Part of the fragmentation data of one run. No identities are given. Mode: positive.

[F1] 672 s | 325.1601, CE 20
81.069   26; 131.059   26; 166.120   24; 170.106   21; 171.046   23; 195.133   15; 199.129   29; 207.110   18; 245.130   21; 263.163   21; 271.173   20; 281.226   23; 306.189   19; 325.158   100

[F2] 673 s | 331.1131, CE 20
56.050   62; 57.069   60; 58.036   48; 67.054   100; 67.075   47; 105.069   44; 137.098   74; 137.132   40; 187.150   35; 207.016   46; 208.140   37; 257.112   35; 274.106   65; 331.112   78

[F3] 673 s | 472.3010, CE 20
57.069   17; 67.054   14; 69.069   15; 107.048   16; 135.113   17; 147.119   17; 176.043   13; 208.130   14; 279.231   19; 280.235   17; 373.243   32; 418.297   15; 454.288   14; 472.303   100

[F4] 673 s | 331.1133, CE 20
41.038   96; 43.054   100; 44.049   38; 57.070   38; 61.040   43; 75.023   41; 82.074   39; 84.688   38; 88.075   41; 95.048   49; 143.083   35; 175.073   35; 272.124   38; 331.118   89

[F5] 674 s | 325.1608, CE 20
43.020   32; 55.052   31; 82.065   24; 145.098   22; 151.108   24; 158.998   23; 166.130   26; 167.023   21; 172.972   24; 176.078   14; 203.141   19; 247.172   13; 278.135   16; 325.160   100

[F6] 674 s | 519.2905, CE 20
44.049   14; 61.041   15; 171.025   16; 175.110   14; 184.072   25; 199.023   26; 199.150   10; 204.182   12; 275.038   11; 300.206   12; 345.238   21; 385.273   10; 460.164   10; 519.291   100

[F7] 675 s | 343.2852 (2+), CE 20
57.070   97; 58.066   43; 67.041   45; 79.061   63; 103.053   45; 109.103   66; 121.101   35; 124.999   39; 135.116   94; 184.071   46; 202.160   35; 240.231   100; 248.169   40; 282.124   38

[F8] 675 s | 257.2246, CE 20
41.039   100; 43.029   45; 43.054   43; 44.049   36; 45.034   52; 55.054   60; 57.070   40; 67.053   36; 77.039   37; 108.054   33; 163.004   29; 182.108   28; 186.095   27; 229.208   29

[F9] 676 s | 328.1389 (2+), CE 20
55.054   100; 57.032   28; 57.069   50; 67.053   25; 195.595   58; 201.090   44; 207.090   25; 238.109   31; 243.607   29; 257.110   26; 260.115   32; 268.121   47; 269.124   25; 298.129   72

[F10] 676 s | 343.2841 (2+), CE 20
43.057   18; 45.034   31; 55.054   20; 57.069   51; 60.044   19; 86.095   28; 154.063   20; 161.130   24; 184.073   100; 254.122   18; 264.161   34; 322.164   25; 326.234   23; 345.228   19

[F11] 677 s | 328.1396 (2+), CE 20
45.034   67; 55.016   21; 196.099   27; 200.082   27; 212.128   22; 227.105   21; 247.098   23; 259.628   27; 266.121   22; 268.120   43; 298.129   100; 298.628   27; 351.186   22; 630.281   27

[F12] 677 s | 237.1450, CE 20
45.034   100; 51.038   15; 135.078   53; 136.991   15; 210.786   15

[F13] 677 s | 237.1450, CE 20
43.017   88; 55.054   94; 57.070   58; 81.069   100; 107.084   59; 237.145   50

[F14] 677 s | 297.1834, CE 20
41.039   55; 43.017   48; 53.037   100; 55.054   39; 69.070   53; 121.069   68; 131.047   56; 141.071   47; 193.103   44; 217.157   57; 220.117   33; 225.162   43; 269.187   34; 281.188   83

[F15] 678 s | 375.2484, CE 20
150.065   38; 173.011   20; 173.129   37; 173.957   41; 212.020   24; 233.997   41; 294.071   33; 297.260   32; 356.163   25; 358.202   41; 375.247   100

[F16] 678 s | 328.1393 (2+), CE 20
43.054   67; 44.051   22; 45.032   29; 55.057   30; 173.567   25; 180.066   21; 194.589   24; 209.123   36; 257.117   27; 275.127   49; 280.118   27; 281.150   23; 298.131   100; 298.629   27

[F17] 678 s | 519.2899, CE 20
55.053   25; 55.062   34; 113.023   42; 149.136   29; 175.146   27; 177.160   24; 184.075   30; 199.022   60; 295.224   26; 343.184   35; 347.222   27; 447.292   83; 502.110   34; 519.290   100

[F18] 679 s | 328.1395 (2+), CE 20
41.038   31; 43.054   38; 44.058   40; 45.033   51; 57.069   35; 186.073   30; 193.584   33; 202.602   38; 215.610   31; 238.111   36; 238.611   30; 243.605   34; 280.118   34; 298.130   100

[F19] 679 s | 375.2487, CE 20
57.069   48; 58.036   36; 69.069   51; 81.069   49; 144.088   47; 188.969   57; 205.105   40; 211.039   37; 219.063   100; 254.190   42; 255.210   60; 315.150   42; 336.072   39; 375.247   93

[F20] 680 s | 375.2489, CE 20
55.053   15; 67.061   14; 95.046   31; 128.062   17; 139.109   14; 160.051   15; 160.080   14; 181.097   17; 185.072   15; 243.181   19; 254.045   14; 295.988   22; 319.225   26; 375.249   100

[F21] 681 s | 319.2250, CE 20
41.039   24; 43.018   71; 43.054   22; 45.033   28; 55.054   27; 105.069   27; 121.100   45; 131.084   29; 149.132   72; 185.132   21; 255.208   68; 273.220   88; 301.214   54; 319.223   100

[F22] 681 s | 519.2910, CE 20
120.966   12; 171.136   13; 184.074   28; 193.160   13; 199.020   69; 205.050   12; 231.211   14; 265.179   22; 292.097   17; 307.259   12; 327.196   17; 387.214   13; 447.279   12; 519.290   100

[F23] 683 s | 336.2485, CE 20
55.019   67; 67.054   54; 93.068   51; 103.055   37; 167.084   45; 169.056   63; 200.856   57; 218.059   47; 245.190   25; 247.129   22; 261.155   32; 275.126   43; 281.190   26; 336.249   100

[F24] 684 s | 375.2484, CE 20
46.071   23; 89.060   12; 133.066   12; 134.046   13; 161.027   13; 188.954   13; 192.109   16; 195.149   10; 205.102   18; 209.139   11; 273.219   17; 319.186   13; 358.238   12; 375.249   100

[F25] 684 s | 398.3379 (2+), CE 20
41.038   33; 43.054   35; 45.034   100; 55.054   20; 60.081   20; 61.041   28; 73.028   20; 119.049   22; 165.091   54; 180.137   18; 215.101   22; 221.187   24; 281.151   24; 283.019   19

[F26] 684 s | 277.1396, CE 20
43.016   88; 55.055   71; 66.041   72; 70.064   71; 109.028   100; 121.064   61; 128.063   64; 135.115   75; 137.134   78; 149.131   65; 163.111   54; 176.984   53; 187.109   54; 230.101   53

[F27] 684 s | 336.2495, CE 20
41.038   42; 45.034   32; 55.055   44; 69.034   33; 105.072   21; 117.055   21; 131.052   26; 158.061   20; 206.114   27; 274.142   27; 292.174   20; 299.234   18; 327.953   17; 336.248   100

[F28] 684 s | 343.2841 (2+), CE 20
43.054   65; 67.053   45; 71.086   58; 102.948   41; 107.087   45; 124.999   49; 184.073   100; 211.119   42; 231.211   38; 241.231   47; 264.268   87; 269.118   39; 345.186   99; 345.239   44

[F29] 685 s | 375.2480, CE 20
57.069   20; 59.929   10; 60.045   9; 120.978   18; 129.054   20; 174.131   22; 191.083   25; 219.176   19; 233.134   24; 256.234   31; 261.147   13; 290.182   11; 333.156   20; 375.250   100

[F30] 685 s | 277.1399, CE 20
40.231   17; 43.055   35; 71.086   100; 72.049   50; 91.058   50; 109.414   17; 121.097   71; 122.064   17; 135.081   85; 137.133   69; 176.981   50; 190.320   17; 232.130   17; 250.604   17

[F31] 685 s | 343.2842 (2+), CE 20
43.054   61; 45.033   46; 67.768   32; 73.028   52; 175.149   37; 184.071   100; 189.056   56; 239.197   66; 264.266   70; 282.274   28; 296.256   25; 308.291   52; 309.246   84; 345.165   24

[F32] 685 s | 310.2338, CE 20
43.055   30; 45.034   100; 57.070   29; 108.078   30; 151.071   27; 154.061   30; 180.086   30; 190.999   26; 193.158   31; 229.086   28; 246.093   26; 292.231   29; 301.129   28; 310.231   55

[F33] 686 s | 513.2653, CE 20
121.063   28; 125.022   20; 159.028   21; 184.076   32; 192.095   23; 199.019   27; 261.183   29; 274.222   28; 297.241   28; 303.246   22; 337.233   97; 338.236   61; 366.260   24; 513.265   100

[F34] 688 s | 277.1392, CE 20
55.054   100; 57.070   49; 65.036   53; 69.070   63; 92.055   63; 107.034   44; 107.347   12; 131.962   34; 190.155   42; 201.126   47; 204.111   44; 223.138   41; 237.036   42; 251.234   30

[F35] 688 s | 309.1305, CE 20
41.037   23; 45.034   25; 55.053   41; 73.029   53; 103.043   18; 145.099   18; 164.145   25; 175.074   19; 190.988   24; 217.161   22; 227.178   22; 229.084   20; 235.114   25; 309.129   100

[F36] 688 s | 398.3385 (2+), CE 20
43.054   100; 45.034   53; 55.053   42; 57.069   75; 57.075   51; 93.069   95; 112.050   40; 135.115   48; 180.137   34; 184.074   51; 262.253   58; 264.272   55; 271.156   50; 319.194   36

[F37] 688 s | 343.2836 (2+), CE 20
40.961   47; 43.054   64; 55.053   41; 60.081   67; 67.055   50; 69.071   36; 124.999   100; 176.969   38; 179.110   36; 184.071   94; 256.017   53; 264.268   58; 283.059   39; 301.081   37

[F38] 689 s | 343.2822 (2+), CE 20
57.069   100; 59.049   72; 67.052   73; 71.085   39; 81.035   40; 110.094   42; 141.071   37; 155.085   50; 178.985   36; 184.073   95; 254.036   32; 256.262   66; 308.986   57; 318.213   35

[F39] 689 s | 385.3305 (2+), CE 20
41.038   48; 43.054   66; 45.034   63; 51.940   59; 52.280   44; 57.069   58; 124.999   51; 141.070   44; 165.089   62; 184.075   53; 264.184   46; 264.266   51; 265.273   100; 387.198   44

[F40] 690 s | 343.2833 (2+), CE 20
43.055   63; 46.742   39; 55.054   51; 57.071   100; 120.041   64; 121.102   39; 125.002   53; 133.085   57; 184.071   54; 221.156   58; 231.031   77; 254.007   39; 264.262   54; 345.213   40

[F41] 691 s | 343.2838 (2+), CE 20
45.036   55; 70.066   23; 98.983   32; 109.104   33; 125.000   26; 125.009   34; 135.980   26; 171.116   48; 184.075   100; 222.219   25; 237.239   27; 264.268   78; 296.921   23; 324.213   39

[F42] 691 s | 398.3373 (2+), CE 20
55.054   33; 57.072   58; 61.039   37; 67.054   56; 93.069   37; 121.099   41; 147.118   47; 184.074   100; 209.116   37; 250.109   43; 264.271   41; 273.155   40; 320.198   48; 364.149   47

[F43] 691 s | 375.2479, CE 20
43.054   26; 93.096   11; 116.976   9; 119.051   12; 169.086   11; 202.099   11; 203.109   6; 245.090   9; 273.221   8; 314.224   8; 319.226   7; 358.205   8; 359.208   12; 375.250   100

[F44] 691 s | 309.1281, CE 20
43.017   93; 45.034   82; 80.050   81; 113.059   54; 117.068   68; 121.064   100; 137.058   54; 152.073   53; 160.126   74; 174.039   34; 187.115   50; 204.110   47; 237.159   47; 309.127   90

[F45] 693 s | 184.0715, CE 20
40.174   100; 99.361   100

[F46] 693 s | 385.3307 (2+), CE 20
101.968   28; 107.082   47; 124.998   71; 153.092   30; 184.071   100; 197.132   31; 200.027   29; 248.151   29; 253.193   36; 262.256   39; 264.267   44; 291.195   36; 372.277   35; 449.188   35

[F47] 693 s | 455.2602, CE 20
43.017   55; 83.048   86; 109.069   57; 117.070   68; 179.955   55; 183.138   58; 187.145   94; 238.114   100; 241.070   65; 261.223   80; 279.227   69; 286.127   51; 357.123   65; 407.270   58

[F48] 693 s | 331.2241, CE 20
41.039   50; 43.021   66; 43.054   100; 55.058   50; 60.043   53; 81.069   49; 117.069   52; 137.133   44; 161.132   48; 193.097   75; 250.168   50; 269.245   42; 315.192   50; 331.228   72

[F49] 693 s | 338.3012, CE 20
41.049   74; 57.071   51; 69.035   75; 78.034   40; 119.084   55; 121.063   43; 135.009   42; 177.126   100; 227.105   57; 277.176   85; 290.174   68; 322.144   52; 323.256   48; 338.304   88

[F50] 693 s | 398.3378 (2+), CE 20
43.019   49; 43.054   28; 45.033   52; 46.068   39; 57.073   24; 69.034   26; 165.088   29; 203.177   25; 212.391   24; 262.250   35; 264.268   100; 359.170   28; 370.239   29; 371.762   30

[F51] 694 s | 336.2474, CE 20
42.035   72; 55.054   64; 71.084   69; 95.086   39; 105.069   63; 137.097   51; 180.075   38; 181.132   41; 222.081   56; 224.938   58; 259.132   47; 308.898   37; 319.191   40; 336.249   100

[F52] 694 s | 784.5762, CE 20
70.065   2; 86.095   3; 104.106   2; 124.995   3; 148.038   3; 169.974   3; 184.071   100; 203.144   2; 379.074   3; 545.226   2; 578.217   3; 733.786   2; 756.258   3; 784.575   12

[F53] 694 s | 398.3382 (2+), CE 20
45.033   89; 57.069   30; 58.067   20; 69.071   27; 89.058   18; 98.985   30; 125.000   27; 165.086   21; 173.134   24; 177.113   28; 184.073   100; 213.124   21; 262.249   22; 264.264   33

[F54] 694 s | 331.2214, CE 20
55.934   100; 57.069   61; 62.892   13; 107.082   64; 137.057   49; 157.064   88; 172.059   87; 179.106   13; 222.050   13; 243.034   49; 251.181   49; 285.183   62; 314.183   33; 315.236   70

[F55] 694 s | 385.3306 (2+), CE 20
40.962   67; 44.049   47; 71.083   40; 98.982   42; 121.061   43; 128.062   34; 130.048   49; 169.097   39; 184.073   100; 185.074   34; 260.889   47; 264.269   67; 266.106   34; 387.236   34

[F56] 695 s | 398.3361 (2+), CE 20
43.057   17; 45.033   30; 57.070   19; 85.103   18; 105.841   18; 107.082   18; 145.102   17; 184.073   100; 203.180   27; 262.246   16; 264.266   29; 271.144   15; 281.222   17; 428.291   18

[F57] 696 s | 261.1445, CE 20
57.069   96; 69.069   70; 102.946   72; 115.055   72; 132.716   18; 144.958   60; 203.106   78; 215.140   100; 230.092   68

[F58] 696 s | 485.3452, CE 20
45.033   59; 46.038   79; 53.040   55; 57.072   100; 119.085   59; 121.065   57; 133.088   49; 141.015   53; 159.115   53; 165.090   60; 199.018   52; 207.004   57; 255.208   85; 386.231   50

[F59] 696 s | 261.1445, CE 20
41.742   62; 57.075   100; 72.938   77; 77.042   48; 81.032   87; 112.847   13; 149.058   71; 226.752   13; 261.147   94

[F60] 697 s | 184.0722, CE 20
162.718   100

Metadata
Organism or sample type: Homo sapiens
Mass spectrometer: Bruker TIMS tof MS
Run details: extract: FASP residue (concentrate); material: urine; chromatography: Reversed phase; Bruker Intensity Solo 1.8 C18-2 (2.1 × 100 mm 1.8 μm 90 Å)
Title: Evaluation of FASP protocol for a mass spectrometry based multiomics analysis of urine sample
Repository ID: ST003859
